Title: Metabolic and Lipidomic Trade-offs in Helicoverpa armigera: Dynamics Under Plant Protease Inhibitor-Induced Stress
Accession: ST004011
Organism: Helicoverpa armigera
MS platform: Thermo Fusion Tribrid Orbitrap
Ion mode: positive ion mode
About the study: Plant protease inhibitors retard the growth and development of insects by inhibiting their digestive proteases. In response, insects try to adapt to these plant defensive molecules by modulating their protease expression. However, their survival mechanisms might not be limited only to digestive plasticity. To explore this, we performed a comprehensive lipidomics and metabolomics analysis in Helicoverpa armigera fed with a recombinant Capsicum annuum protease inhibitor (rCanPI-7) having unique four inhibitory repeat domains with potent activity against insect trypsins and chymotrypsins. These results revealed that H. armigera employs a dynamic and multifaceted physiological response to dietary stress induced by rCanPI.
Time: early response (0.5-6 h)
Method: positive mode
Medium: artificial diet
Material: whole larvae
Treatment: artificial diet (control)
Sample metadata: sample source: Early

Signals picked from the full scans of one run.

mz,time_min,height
381.2011,1.04,7.3e5
383.2167,1.04,7.0e5
492.2688,1.04,6.7e5
348.3083,1.04,6.2e5
423.2824,1.04,5.3e5
318.1888,1.04,5.0e5
369.2609,1.04,4.1e5
323.2194,1.04,3.5e5
440.3341,1.04,3.4e5
346.2563,1.04,2.3e5
445.3240,1.04,2.2e5
305.2091,1.04,1.9e5
414.2123,1.04,1.4e5
396.2483,1.04,1.4e5
269.2091,1.04,1.2e5
381.2224,1.04,9.6e4
380.2744,1.04,9.5e4
467.0207,1.04,8.7e4
423.2721,1.04,8.4e4
516.2651,1.04,6.9e4
510.3156,1.04,4.9e4
274.2612,1.07,1.0e6
362.3238,1.07,9.9e5
427.3135,1.07,8.5e5
274.2886,1.07,3.4e5
362.2875,1.07,2.5e5
404.2977,1.07,2.1e5
274.3050,1.07,1.7e5
449.2953,1.07,1.3e5
301.1626,1.07,1.2e5
460.2663,1.07,1.2e5
319.2954,1.07,1.1e5
346.2924,1.07,1.0e5
339.2143,1.07,1.0e5
361.1960,1.07,1.0e5
328.2460,1.07,6.1e4
340.2796,1.10,9.2e5
453.1642,1.10,6.9e5
435.2112,1.10,6.8e5
275.2656,1.10,6.7e5
427.2426,1.10,4.7e5
649.5220,1.10,4.3e5
256.2612,1.10,3.7e5
363.2115,1.10,3.6e5
503.3082,1.10,3.3e5
341.1935,1.10,2.8e5
414.2823,1.10,2.3e5
275.2833,1.10,2.2e5
688.4737,1.10,2.1e5
275.6242,1.10,2.1e5
277.2792,1.10,2.0e5
437.1904,1.10,1.9e5
397.2556,1.10,1.8e5
356.2533,1.10,1.7e5
511.3240,1.10,9.8e4
577.3628,1.10,8.3e4
285.1314,1.10,8.1e4
445.2852,1.10,7.5e4
257.1882,1.10,7.3e4
377.1907,1.10,6.1e4
661.2712,1.10,5.6e4
491.2576,1.10,4.7e4
470.2558,1.13,7.4e5
274.2560,1.13,4.7e5
371.2764,1.13,4.5e5
272.9295,1.13,2.3e5
419.2374,1.13,2.0e5
274.0033,1.13,1.3e5
424.2859,1.13,1.3e5
358.2563,1.13,1.1e5
326.2384,1.13,7.9e4
354.2614,1.13,5.8e4
367.2446,1.16,9.9e5
411.2687,1.16,6.1e5
274.2497,1.16,1.3e5
533.3370,1.16,8.5e4
423.2114,1.19,8.0e5
442.3496,1.19,3.2e5
440.2743,1.19,1.1e5
375.1540,1.19,9.0e4
372.3447,1.19,7.6e4
864.5532,1.19,6.8e4
316.2823,1.22,1.0e6
407.2375,1.22,8.0e5
334.2927,1.22,3.0e5
359.1803,1.22,2.9e5
269.1633,1.22,2.5e5
494.2845,1.22,2.0e5
490.2893,1.22,5.0e4
387.1904,1.25,1.1e6
538.3470,1.25,9.2e5
329.2412,1.25,5.7e5
343.2931,1.25,5.2e5
425.1462,1.25,2.9e5
409.1722,1.25,2.9e5
475.2901,1.25,2.4e5
862.5391,1.25,1.8e5
554.3418,1.25,1.5e5
365.2749,1.25,1.4e5
399.2825,1.25,9.6e4
